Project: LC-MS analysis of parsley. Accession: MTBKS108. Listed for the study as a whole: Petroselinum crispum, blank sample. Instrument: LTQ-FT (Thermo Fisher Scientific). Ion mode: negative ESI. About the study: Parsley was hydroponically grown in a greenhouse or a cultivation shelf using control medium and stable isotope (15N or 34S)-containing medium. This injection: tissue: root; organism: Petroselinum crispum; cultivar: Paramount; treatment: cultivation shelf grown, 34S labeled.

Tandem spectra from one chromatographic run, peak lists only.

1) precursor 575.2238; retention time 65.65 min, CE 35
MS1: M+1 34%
m/z: 260.9875 293.1586 400.4831 401.4333 402.3408 413.3003 439.1419 452.3309 455.8433 457.3765 458.4318 502.6039 514.4302 539.5486 548.4730 554.4255 558.5670 560.7839
int: 5.6 9.6 12.7 17.2 100.0 8.4 12.1 8.2 5.9 14.4 9.9 8.5 7.5 15.9 9.9 14.4 12.7 9.9

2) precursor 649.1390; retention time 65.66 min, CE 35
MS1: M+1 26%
m/z: 224.0792 330.0826 363.1161 438.2931 439.6691 513.3869 544.6660 556.4657 557.5604 601.4509 602.6995 605.3821 612.2346 613.6495 627.3865 630.6476 631.4415 634.5290
int: 7.7 5.7 6.9 4.7 4.0 3.4 6.7 5.1 4.9 4.5 16.6 100.0 5.5 11.2 4.4 8.3 13.0 18.9

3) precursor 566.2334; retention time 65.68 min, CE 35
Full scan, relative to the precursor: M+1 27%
m/z: 178.9906 210.2054 254.1181 272.1806 290.0499 293.2964 308.0269 322.2489 378.2371 422.2881 437.3041 468.8918 469.5080 503.3239 522.3389 546.4493 547.5786 548.3314
int: 16.7 9.5 78.6 100.0 3.9 12.0 21.2 1.8 1.7 5.0 21.6 1.8 2.1 1.7 2.8 3.2 8.9 37.7

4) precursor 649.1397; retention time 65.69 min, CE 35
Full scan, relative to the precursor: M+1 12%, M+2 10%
m/z: 272.2091 308.1319 345.9825 431.2474 443.5082 451.5388 517.5231 520.2737 530.4322 557.9675 569.1874 581.3306 588.2925 602.3223 603.2665 605.3249 613.3883 631.1745
int: 3.1 2.7 4.6 5.9 4.6 3.4 3.0 3.3 2.7 4.1 5.8 2.6 2.9 2.7 3.4 100.0 4.8 13.0

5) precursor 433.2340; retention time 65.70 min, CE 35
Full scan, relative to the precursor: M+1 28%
m/z: 148.9706 218.1563 228.9531 233.2690 246.0754 261.2195 288.2581 305.0247 306.1284 356.3310 357.2639 371.3145 387.1534 388.1702 389.2923 401.2259 405.0901 415.2870
int: 7.2 28.0 16.8 26.5 11.0 100.0 8.2 12.1 15.2 9.9 41.9 28.1 21.0 8.1 28.0 7.6 9.3 20.2

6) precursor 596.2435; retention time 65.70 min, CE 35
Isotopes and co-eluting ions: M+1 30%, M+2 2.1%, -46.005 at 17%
m/z: 179.0511 210.0453 254.0611 255.0514 272.1838 273.1166 323.3306 324.2289 325.3179 467.2675 468.3945 535.4614 551.2434 552.7712 553.3803 576.7122 578.1931 579.2305
int: 9.0 5.2 42.4 19.7 100.0 25.6 20.7 22.5 3.7 5.5 6.5 6.3 8.3 4.8 7.7 6.6 10.2 33.9

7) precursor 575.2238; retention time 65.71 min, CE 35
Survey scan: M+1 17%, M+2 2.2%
m/z: 234.0917 284.0445 401.3262 402.2039 410.9868 438.0498 454.1484 457.9471 463.1069 480.1971 486.4379 488.2650 516.2549 530.3478 532.7982 540.1581 547.1749 558.1257
int: 4.3 3.7 17.8 100.0 4.8 4.7 7.9 15.8 3.7 9.1 4.0 6.3 6.1 4.7 8.5 8.6 4.5 37.1

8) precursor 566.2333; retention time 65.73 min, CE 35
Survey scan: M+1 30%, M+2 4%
m/z: 179.0471 192.0309 209.9731 254.0971 272.0964 273.1164 293.2548 308.1319 383.4551 422.1149 437.1620 468.3506 469.5345 512.5858 521.4885 546.8458 548.1957 557.0304
int: 11.2 1.6 11.7 72.4 100.0 1.5 20.0 15.4 1.5 3.9 18.7 1.7 4.6 2.0 2.0 3.1 49.5 2.2

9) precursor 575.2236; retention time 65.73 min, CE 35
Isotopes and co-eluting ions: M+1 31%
m/z: 281.2054 367.3865 377.1960 401.2750 402.3548 412.3223 454.1490 457.4327 458.2961 499.7511 500.5091 501.2047 513.4161 514.5217 529.9053 532.2428 540.5164 558.1019
int: 3.6 7.6 5.4 49.8 100.0 9.3 9.7 11.7 53.3 4.0 4.5 3.6 3.8 4.4 12.2 26.0 3.5 42.4

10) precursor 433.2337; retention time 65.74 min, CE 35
m/z: 148.9816 218.0960 233.2557 261.1917 270.1144 271.1866 277.2055 287.1426 304.1399 305.0856 306.1420 328.2457 356.1934 357.3806 371.3729 387.0244 389.2948 415.2766
int: 18.2 29.7 32.3 100.0 12.4 13.2 18.6 12.2 12.5 22.4 12.5 16.9 12.7 47.5 54.4 37.6 27.7 24.9

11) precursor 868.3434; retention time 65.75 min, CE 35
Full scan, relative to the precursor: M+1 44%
m/z: 254.0400 272.2920 308.1443 341.3737 377.2460 401.1006 452.2365 470.3788 488.2017 489.0908 506.1689 542.0541 739.2591 814.3622 824.5695 832.2864 849.7188 850.4083
int: 6.8 7.6 8.9 5.1 34.6 5.7 7.1 4.0 21.7 5.9 100.0 14.3 9.6 26.2 8.0 41.2 5.1 21.1

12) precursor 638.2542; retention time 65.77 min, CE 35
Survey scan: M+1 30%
m/z: 254.1589 260.2262 271.2669 290.1561 308.1815 315.2311 322.2551 562.2801 576.2281 594.2115 606.1523 620.2357
int: 1.6 1.0 4.8 2.6 15.1 100.0 1.1 2.6 2.5 7.8 9.4 7.0

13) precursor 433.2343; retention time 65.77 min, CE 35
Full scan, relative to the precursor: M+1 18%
m/z: 127.1071 148.8772 152.9443 218.2305 233.2576 245.9919 261.1952 271.0122 288.2486 304.7069 306.3725 328.3788 357.3325 371.2030 387.2167 389.3777 405.3185 415.2747
int: 9.1 12.1 9.7 28.3 22.5 7.2 100.0 9.6 14.5 7.8 7.8 19.5 47.2 39.6 15.0 24.1 8.6 25.2

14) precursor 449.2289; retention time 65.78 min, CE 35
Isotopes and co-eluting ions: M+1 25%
m/z: 134.0072 159.9858 160.9914 162.0660 202.2105 203.0503 245.1175 246.1620 262.1482 271.1839 277.1603 321.1779 322.2584 355.3342 373.1665 374.2799 387.2690 388.2959
int: 29.6 47.2 19.1 9.5 14.2 20.3 100.0 88.7 12.1 15.5 17.4 23.4 43.3 9.3 30.4 12.0 11.4 20.6

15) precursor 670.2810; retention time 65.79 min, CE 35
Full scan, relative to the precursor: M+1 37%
m/z: 222.0594 242.0254 254.1719 272.1325 290.1610 308.1053 315.1671 321.8817 393.2960 490.5508 514.5591 540.9652 571.6730 610.3259 620.6183 638.2422 643.2820 651.9643
int: 2.3 4.2 5.5 5.8 2.4 100.0 13.3 3.0 2.7 1.9 2.2 3.2 2.0 3.0 4.4 48.6 4.9 6.7

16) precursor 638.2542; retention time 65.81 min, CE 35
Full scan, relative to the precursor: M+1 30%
m/z: 254.0659 271.2344 308.0738 315.2822 322.2221 380.2758 440.2350 562.4619 576.3515 591.8958 594.2239 606.3260 620.2682
int: 1.6 2.3 15.8 100.0 1.7 1.1 1.8 3.4 1.3 1.1 4.9 4.1 7.6

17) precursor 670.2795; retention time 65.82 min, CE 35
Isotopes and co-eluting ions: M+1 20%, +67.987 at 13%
m/z: 254.0336 272.1873 290.2513 308.1057 315.2277 347.3189 412.3378 459.3995 529.1573 562.1603 563.2438 565.0884 584.5969 606.3688 607.4595 620.2569 638.2984 652.0822
int: 4.8 6.6 7.4 100.0 24.3 2.5 1.9 2.7 1.5 3.8 2.4 2.0 1.5 1.7 1.7 3.3 40.7 4.4

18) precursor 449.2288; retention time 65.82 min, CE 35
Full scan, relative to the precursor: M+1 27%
m/z: 133.9858 135.0100 160.0339 161.0488 202.0764 202.8881 245.1568 246.0839 262.3126 271.2103 272.3014 321.2518 322.2261 356.3538 373.4131 374.4410 388.4599 432.1653
int: 23.7 12.6 53.8 42.1 16.4 10.8 100.0 95.8 18.6 11.2 11.7 46.7 44.1 16.5 14.5 23.7 13.9 11.3

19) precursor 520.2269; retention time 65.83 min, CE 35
m/z: 365.3447 409.3332 466.2665 482.1246 484.3732 502.1628
int: 1.6 3.8 4.0 1.2 100.0 2.4

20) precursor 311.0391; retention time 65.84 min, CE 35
m/z: 229.0677 293.2369
int: 100.0 1.7

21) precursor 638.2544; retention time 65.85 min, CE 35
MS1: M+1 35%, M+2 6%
m/z: 271.1707 287.3248 290.0762 308.1203 315.2493 322.1088 380.1535 430.0776 440.0902 511.0902 536.7530 562.4747 573.8579 576.3023 588.3040 594.2505 606.2769 620.2074
int: 1.9 2.1 2.3 14.7 100.0 2.4 1.4 1.2 1.8 1.1 1.4 2.8 1.1 3.0 1.5 15.6 4.4 11.5

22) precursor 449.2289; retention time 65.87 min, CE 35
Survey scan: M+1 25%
m/z: 134.0769 159.9509 161.1334 175.0425 201.7774 203.1737 211.1021 245.1186 246.1295 304.1907 321.1564 322.1805 373.3447 374.3598 388.3088 414.3666 418.2856 432.3211
int: 16.5 39.0 31.6 9.4 13.0 19.7 9.5 79.3 100.0 10.8 32.2 51.2 12.1 23.4 27.6 8.4 20.3 23.5

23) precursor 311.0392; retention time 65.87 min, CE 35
m/z: 229.0881 293.2444
int: 100.0 2.4

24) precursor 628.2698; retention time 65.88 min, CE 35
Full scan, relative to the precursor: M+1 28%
m/z: 254.0910 272.2278 291.2686 353.4154 355.2986 488.0247 499.2927 502.4765 565.6631 582.4644 584.3703 595.9656 609.7154 610.4941
int: 6.2 17.3 1.0 1.3 100.0 1.1 1.2 1.1 1.3 2.6 1.6 2.7 5.9 6.2

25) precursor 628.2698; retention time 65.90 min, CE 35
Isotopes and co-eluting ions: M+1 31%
m/z: 178.9910 210.1045 254.1206 272.1616 281.2381 355.2892 499.0914 539.5878 565.3179 582.4385 609.2331 610.1247
int: 1.0 2.2 9.3 30.3 1.3 100.0 1.4 1.1 3.0 1.6 2.7 9.8

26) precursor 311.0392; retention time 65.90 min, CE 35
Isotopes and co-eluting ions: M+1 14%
m/z: 229.1029 293.2661
int: 100.0 1.0

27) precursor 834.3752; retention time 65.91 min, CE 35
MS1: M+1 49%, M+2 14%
m/z: 238.1071 256.1532 281.1945 325.1356 336.1767 343.2944 365.8423 428.2372 454.3001 472.2918 473.3495 508.2465 576.3130 672.6247 705.3698 788.5816 797.5776 816.3154
int: 1.9 10.7 1.4 6.4 3.2 23.3 1.5 4.2 41.3 100.0 3.6 15.0 1.7 1.5 2.9 2.0 1.9 20.3

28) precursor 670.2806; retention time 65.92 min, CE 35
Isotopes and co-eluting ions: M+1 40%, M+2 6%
m/z: 254.1716 255.2640 272.2955 290.1707 308.1738 309.1992 315.2385 316.0441 322.1949 393.1873 440.9920 521.0173 626.3343 627.4339 638.3664 639.3149 653.1276 661.8802
int: 3.0 5.1 6.9 12.1 100.0 38.2 2.5 3.4 3.8 2.2 2.2 2.6 3.4 2.2 7.2 45.8 3.7 2.9

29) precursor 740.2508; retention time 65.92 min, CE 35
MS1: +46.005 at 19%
m/z: 254.2507 448.3735 492.2488 516.3973 534.3039 567.4610 596.3080 606.3993 614.3472 624.4991 642.3739 643.7183 650.4504 660.3904 686.3476 696.3737 704.2734 722.3323
int: 3.7 2.4 3.6 3.3 2.5 2.1 2.1 2.4 5.3 3.9 4.4 4.3 6.2 8.4 19.4 18.6 44.7 100.0

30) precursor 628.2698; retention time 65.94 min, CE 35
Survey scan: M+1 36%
m/z: 179.1457 210.0627 254.0665 272.1429 355.1982 544.3742 584.0456 599.8113 609.1511 610.1420
int: 1.1 1.6 11.1 27.3 100.0 1.1 1.3 1.2 1.7 12.4

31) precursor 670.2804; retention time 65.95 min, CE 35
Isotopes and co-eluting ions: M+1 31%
m/z: 254.1333 272.0514 273.2075 290.1295 291.3481 308.1073 309.1742 315.2702 316.2529 455.3290 529.4703 563.3507 575.6476 627.4706 638.6926 639.3875 649.2531 653.5300
int: 6.8 3.2 3.0 10.6 2.7 100.0 62.1 14.3 15.8 5.0 2.9 7.3 4.4 4.5 8.0 58.2 3.3 5.8

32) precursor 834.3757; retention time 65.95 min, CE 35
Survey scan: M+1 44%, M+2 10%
m/z: 253.9522 256.1914 325.2841 336.0500 343.1666 361.3517 410.2228 436.4800 454.2452 472.2864 473.5103 508.2267 705.5868 720.0134 750.0622 784.9863 787.5109 816.4688
int: 1.6 5.8 7.4 2.0 27.8 10.3 5.0 3.1 37.0 100.0 3.9 14.9 11.5 1.5 2.1 2.8 1.6 16.9

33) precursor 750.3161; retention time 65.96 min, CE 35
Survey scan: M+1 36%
m/z: 238.2204 256.0562 308.1628 325.2698 361.1884 436.1039 454.2974 472.1442 490.1865 498.3520 508.1953 538.8763 670.6515 703.7917 706.4031 714.2374 731.7180 732.4351
int: 5.0 10.0 2.8 3.3 3.4 4.8 12.6 13.4 72.4 2.7 100.0 3.1 2.8 3.7 24.5 2.5 3.3 9.6

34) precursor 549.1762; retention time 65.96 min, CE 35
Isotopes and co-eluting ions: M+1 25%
m/z: 162.0625 177.0919 178.0633 193.0760 207.1399 309.0839 323.3611 359.7409 371.0391 385.2862 431.3312 487.3931 502.9958 503.6662 505.3295 517.4943 529.3951 530.7560
int: 7.6 55.5 6.8 100.0 4.1 1.9 4.7 1.7 8.3 2.3 12.7 1.9 4.9 2.6 8.2 5.0 1.7 6.8

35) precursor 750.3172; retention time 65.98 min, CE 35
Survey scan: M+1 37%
m/z: 238.0990 256.0852 308.1124 325.1769 361.2899 392.2673 410.3566 436.1345 454.2725 472.3112 490.2819 508.3068 584.4655 610.5168 654.4235 670.4423 706.3870 732.3367
int: 7.5 19.3 2.6 8.9 3.6 2.7 2.3 7.0 18.2 19.6 78.0 100.0 2.2 2.3 2.2 3.5 33.4 12.1

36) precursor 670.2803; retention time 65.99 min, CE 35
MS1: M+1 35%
m/z: 241.9411 243.0475 254.0552 272.1360 273.1866 290.1153 290.9514 308.1243 309.2340 315.1918 316.1418 367.3741 498.2921 563.3404 638.2767 639.3171 652.8958 653.4985
int: 1.5 1.6 9.3 7.4 4.8 7.2 3.4 100.0 45.3 10.8 10.0 1.7 2.2 2.3 12.7 53.8 5.1 1.4

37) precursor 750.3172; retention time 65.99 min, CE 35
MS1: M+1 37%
m/z: 238.0383 256.1987 257.0863 325.2177 361.0660 437.3156 454.3005 455.3970 472.2633 473.1877 490.1908 491.2425 508.2549 509.2066 706.2692 707.4357 715.6478 733.2019
int: 7.2 23.2 8.2 13.4 5.3 10.8 16.0 17.2 13.9 12.8 65.6 72.3 100.0 91.6 6.9 37.4 5.3 21.5

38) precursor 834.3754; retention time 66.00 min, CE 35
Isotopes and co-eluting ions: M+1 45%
m/z: 256.0880 325.2571 343.2367 344.0735 361.4026 382.1947 392.1995 436.4202 454.2977 472.3383 473.2747 489.4290 508.4136 556.0636 705.3554 774.7890 805.1298 816.3282
int: 12.5 4.8 19.8 1.9 5.3 3.2 1.7 2.6 34.6 100.0 2.9 1.9 11.5 2.2 4.8 2.0 1.7 22.7

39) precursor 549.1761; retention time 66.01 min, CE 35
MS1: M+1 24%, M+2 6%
m/z: 162.0345 177.0729 178.0738 193.0992 351.1968 371.2831 385.7248 387.3522 401.4391 416.4550 430.4740 431.2711 487.2513 503.4336 505.3004 513.3837 529.3499 531.3024
int: 16.1 33.4 5.7 100.0 3.9 10.0 8.0 7.9 4.3 5.5 5.1 30.6 4.6 7.9 9.7 5.9 4.9 17.4

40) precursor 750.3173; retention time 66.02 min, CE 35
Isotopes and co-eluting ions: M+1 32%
m/z: 238.0791 256.1315 307.1948 325.2027 344.2232 361.1951 410.2885 428.3182 436.2480 446.1952 454.2438 472.2401 490.2020 508.2822 670.5600 706.4972 714.3917 732.3193
int: 4.7 15.8 3.3 5.4 2.3 3.7 2.4 2.3 7.9 2.3 21.2 17.2 75.7 100.0 2.6 24.6 2.4 10.8

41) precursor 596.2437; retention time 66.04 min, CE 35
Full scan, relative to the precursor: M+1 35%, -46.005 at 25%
m/z: 254.1219 263.0526 272.1979 323.2606 415.3381 416.2911 433.3186 467.2590 498.2279 499.3065 520.2467 533.1245 546.0980 552.2525 564.0184 575.2692 576.7253 578.1595
int: 27.9 5.2 56.2 43.5 28.1 22.6 7.9 11.4 7.4 6.1 100.0 51.9 10.8 60.6 31.0 6.8 5.7 43.5

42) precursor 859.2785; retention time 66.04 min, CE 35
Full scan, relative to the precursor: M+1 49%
m/z: 551.2175 683.2358 727.2835
int: 1.4 1.6 100.0

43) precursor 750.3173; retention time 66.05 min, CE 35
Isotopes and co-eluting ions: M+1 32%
m/z: 256.2771 437.3441 438.3320 454.5428 455.3413 456.3212 472.2126 473.2003 490.2805 491.3455 492.2855 508.2293 509.2538 510.2742 706.0097 708.3476 716.4258 734.3414
int: 11.5 15.5 8.1 12.9 14.7 19.4 13.4 18.5 34.4 52.3 49.3 44.5 87.7 100.0 14.6 45.3 10.6 31.2

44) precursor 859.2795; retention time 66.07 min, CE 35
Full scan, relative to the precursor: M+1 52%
m/z: 727.2422
int: 100.0

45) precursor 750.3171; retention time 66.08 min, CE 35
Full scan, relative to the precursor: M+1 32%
m/z: 240.1615 256.0590 257.2125 436.9608 455.2621 456.3291 472.0663 473.4845 490.3305 491.2510 492.2538 508.1854 509.2516 510.2755 690.1292 707.8948 708.4995 734.2098
int: 8.9 12.7 10.2 10.6 21.9 20.4 13.0 22.1 45.2 57.7 64.9 53.4 59.2 100.0 9.3 16.4 63.1 25.2

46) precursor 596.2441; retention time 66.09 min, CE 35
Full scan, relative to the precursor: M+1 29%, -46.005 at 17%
m/z: 254.0691 272.0592 287.1063 301.2668 323.2872 416.4763 448.3278 467.3144 479.5387 484.2534 520.3638 533.3021 534.3707 546.3074 552.1900 564.3215 577.8314 578.4456
int: 16.1 35.1 3.0 3.3 52.1 20.6 11.4 6.9 3.5 6.5 100.0 27.5 3.1 16.8 43.1 19.2 11.1 28.8

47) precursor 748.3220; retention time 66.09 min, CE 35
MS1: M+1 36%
m/z: 238.2144 256.1436 281.1446 307.1443 325.1042 392.3060 410.2595 436.2554 444.2924 454.2610 470.2950 472.1675 488.2657 506.2141 558.1651 704.3321 714.4952 730.2663
int: 4.9 14.5 4.7 4.2 10.3 2.9 5.5 6.8 3.7 23.4 12.8 4.4 91.4 100.0 3.6 25.8 5.1 11.6

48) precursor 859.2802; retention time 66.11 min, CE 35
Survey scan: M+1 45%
m/z: 551.2925 727.2770
int: 1.0 100.0

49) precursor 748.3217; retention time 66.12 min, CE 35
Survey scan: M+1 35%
m/z: 238.1843 256.1409 325.0991 360.3006 361.3847 436.2010 444.1738 454.3138 470.2178 472.3571 488.3168 506.3173 619.4850 652.3406 670.3107 686.2377 704.4194 730.4238
int: 6.4 12.0 5.1 3.0 3.1 14.3 3.2 22.6 18.4 2.6 89.9 100.0 2.8 4.1 3.3 4.9 31.8 10.1

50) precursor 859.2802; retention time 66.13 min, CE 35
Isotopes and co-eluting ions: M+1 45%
m/z: 551.2944 727.2302 728.2806
int: 1.1 100.0 29.5

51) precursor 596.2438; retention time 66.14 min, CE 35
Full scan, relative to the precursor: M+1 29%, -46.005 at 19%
m/z: 179.0633 210.0462 254.1333 272.1118 308.0579 323.3182 415.4392 416.3312 448.3457 467.0071 489.0904 520.2711 533.1357 546.2156 552.2452 564.1732 576.4871 578.2435
int: 10.9 10.1 40.9 69.6 5.7 81.5 12.7 36.6 7.5 14.1 4.0 100.0 21.7 10.5 62.0 38.0 6.6 52.4

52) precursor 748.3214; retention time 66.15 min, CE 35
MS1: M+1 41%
m/z: 238.0881 256.1242 307.1477 308.2663 325.2747 343.6506 436.1824 444.3376 454.2849 470.3021 472.2712 488.2507 506.3307 582.5472 670.3150 704.4543 714.3127 730.3324
int: 3.8 14.2 2.3 2.7 5.9 3.2 14.0 5.3 22.6 24.8 2.7 95.7 100.0 2.1 3.6 30.4 2.0 19.3

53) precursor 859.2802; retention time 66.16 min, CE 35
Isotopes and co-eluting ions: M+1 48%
m/z: 727.3095 728.2307
int: 100.0 26.9

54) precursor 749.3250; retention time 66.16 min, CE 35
m/z: 238.0674 256.1234 307.2646 325.3100 343.2385 454.2692 455.2629 488.2664 489.3144 506.2172 507.1772 587.3533 670.5067 703.4901 704.3459 705.3204 730.6422 731.3993
int: 5.6 14.9 6.0 8.0 10.4 21.1 14.6 98.3 32.7 100.0 39.9 5.3 5.3 14.6 15.2 19.3 26.3 5.4

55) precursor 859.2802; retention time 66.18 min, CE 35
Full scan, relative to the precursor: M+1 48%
m/z: 551.9789 684.2060 727.5053 728.2873 729.3022
int: 1.6 1.1 27.6 100.0 44.1

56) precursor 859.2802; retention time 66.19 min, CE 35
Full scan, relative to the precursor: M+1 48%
m/z: 551.2400 727.2635 728.2652
int: 1.4 100.0 37.8

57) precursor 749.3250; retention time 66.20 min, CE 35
m/z: 256.1526 377.1448 444.1645 454.2033 455.2703 470.2421 472.3305 488.1763 489.3818 506.2164 507.2135 520.4894 541.1429 652.3696 704.1266 705.3644 730.2983 731.3746
int: 10.7 5.3 8.7 15.1 8.4 13.8 4.5 100.0 27.5 85.8 15.8 7.2 4.9 6.5 24.8 17.4 16.4 14.2

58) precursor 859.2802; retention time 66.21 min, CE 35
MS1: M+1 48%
m/z: 684.1988 727.4868 728.3268 729.2953
int: 1.1 22.2 100.0 30.4

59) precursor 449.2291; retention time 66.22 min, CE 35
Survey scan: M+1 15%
m/z: 134.0334 160.0436 162.1046 201.1819 202.1614 211.2008 245.0538 261.2126 270.2555 277.0603 280.3240 321.2153 355.2648 371.1629 372.2196 373.3161 387.3820 431.4096
int: 15.7 49.3 9.2 8.5 8.4 6.1 100.0 4.9 11.9 7.9 9.5 34.7 9.3 10.7 19.9 11.1 13.0 7.5

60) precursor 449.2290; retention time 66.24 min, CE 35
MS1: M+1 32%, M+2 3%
m/z: 134.0120 160.0284 162.0648 201.1327 202.1508 228.1841 229.1223 245.1052 246.1401 270.1311 277.2433 321.1416 355.3751 371.2799 372.2455 373.3376 387.3245 431.1140
int: 24.8 49.6 6.1 10.0 7.4 6.7 5.4 100.0 5.8 14.0 12.1 35.8 6.5 7.0 13.8 14.5 8.9 10.2
